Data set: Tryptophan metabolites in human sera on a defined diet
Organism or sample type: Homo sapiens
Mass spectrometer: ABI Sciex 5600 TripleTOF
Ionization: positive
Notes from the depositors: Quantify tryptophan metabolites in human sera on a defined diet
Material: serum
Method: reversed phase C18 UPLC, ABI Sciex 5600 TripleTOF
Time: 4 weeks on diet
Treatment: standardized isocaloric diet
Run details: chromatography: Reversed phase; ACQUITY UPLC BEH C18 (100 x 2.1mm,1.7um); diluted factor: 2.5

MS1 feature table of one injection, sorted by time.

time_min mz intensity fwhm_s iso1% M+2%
6.86 121.112 1.3e2 32 - -
6.86 165.108 1.1e2 39 - -
6.86 104.079 1.1e2 30 - -
6.86 139.055 4.9e1 14 - -
6.90 267.151 3.3e2 16 - -
6.90 227.153 2.0e2 16 - -
6.90 213.135 1.5e2 16 - -
6.90 56.052 1.3e2 28 - -
6.90 57.938 3.6e1 16 - -
6.90 75.049 3.3e1 30 - -
6.98 199.116 2.6e2 25 - -
6.98 249.138 1.8e2 18 - -
6.98 265.135 1.1e2 21 - -
6.98 125.072 7.6e1 25 - -
6.98 185.112 6.0e1 37 - -
6.98 138.068 5.0e1 25 - -
7.02 310.238 6.2e2 9 - -
7.02 207.124 1.2e2 16 - -
7.02 160.976 8.4e1 18 - -
7.02 177.109 8.3e1 21 - -
7.02 137.075 7.9e1 41 - -
7.02 235.118 7.7e1 21 - -
7.02 112.085 7.5e1 64 - -
7.02 133.943 6.7e1 16 - -
7.02 158.170 5.7e1 30 - -
7.06 149.059 1.3e2 9 - -
7.06 113.045 8.4e1 7 - -
7.06 119.968 7.5e1 14 - -
7.09 200.148 1.1e2 18 - -
7.09 132.076 7.7e1 21 - -
7.13 125.977 1.2e2 71 - -
7.13 96.052 8.3e1 34 - -
7.13 135.129 7.8e1 60 - -
7.13 132.114 7.0e1 67 - -
7.17 56.968 1.5e2 25 - -
7.17 241.133 1.4e2 64 - -
7.17 175.055 5.4e1 30 - -
7.17 184.980 3.8e1 16 - -
7.21 128.963 5.6e2 53 - -
7.21 391.277 5.1e2 14 - -
7.21 141.971 5.0e2 11 - -
7.21 369.290 4.7e2 21 - -
7.21 208.967 4.2e2 11 - -
7.21 142.978 3.8e2 11 - -
7.21 195.143 2.9e2 16 - -
7.21 98.992 2.7e2 11 - -
7.21 117.969 2.6e2 11 - -
7.21 122.976 2.4e2 14 - -
7.21 135.057 2.1e2 11 - -
7.21 253.132 2.1e2 9 - -
7.21 155.096 1.9e2 51 - -
7.21 234.115 1.9e2 7 - -
7.21 208.053 1.9e2 9 - -
7.21 163.092 1.8e2 21 - -
7.21 147.128 1.8e2 16 - -
7.21 126.066 1.5e2 11 - -
7.21 281.168 1.5e2 14 - -
7.21 151.939 1.5e2 21 - -
7.21 145.064 1.5e2 25 - -
7.21 206.111 1.4e2 30 - -
7.21 94.073 1.3e2 11 - -
7.21 215.995 1.1e2 14 - -
7.21 160.112 9.6e1 32 - -
7.21 171.096 8.9e1 14 - -
7.21 91.512 8.7e1 11 - -
7.21 171.164 8.0e1 11 - -
7.21 100.120 6.1e1 25 - -
7.21 105.042 4.7e1 28 - -
7.25 146.073 1.5e2 11 - -
7.25 218.046 5.6e1 18 - -
7.29 102.021 6.4e1 21 - -
7.36 317.230 3.4e2 21 - -
7.36 355.150 1.3e2 39 - -
7.36 153.069 9.9e1 11 - -
7.40 109.110 4.2e2 9 - -
7.40 227.152 1.3e2 11 - -
7.40 108.053 7.0e1 23 - -
7.44 135.092 5.4e2 7 - -
7.44 111.089 3.9e2 11 - -
7.44 155.121 2.6e2 11 - -
7.44 139.088 1.9e2 18 - -
7.44 55.057 1.8e2 12 - -
7.44 79.060 1.8e2 9 - -
7.44 239.152 1.6e2 12 - -
7.44 93.077 1.4e2 9 - -
7.48 159.128 9.8e1 21 - -
7.48 223.089 9.7e1 41 - -
7.48 138.068 9.1e1 11 - -
7.48 370.399 7.4e1 23 - -
7.52 83.055 5.9e2 14 - -
7.52 289.091 5.3e2 12 - -
7.52 179.125 3.1e2 9 - -
7.52 133.114 1.0e2 18 - -
7.52 261.157 1.0e2 14 - -
7.55 435.311 5.8e2 9 - -
7.55 335.165 5.3e2 41 - -
7.55 118.096 4.5e2 51 16 -
7.55 126.972 4.0e2 16 - -
7.55 353.357 3.2e2 14 - -
7.55 205.109 3.2e2 25 - -
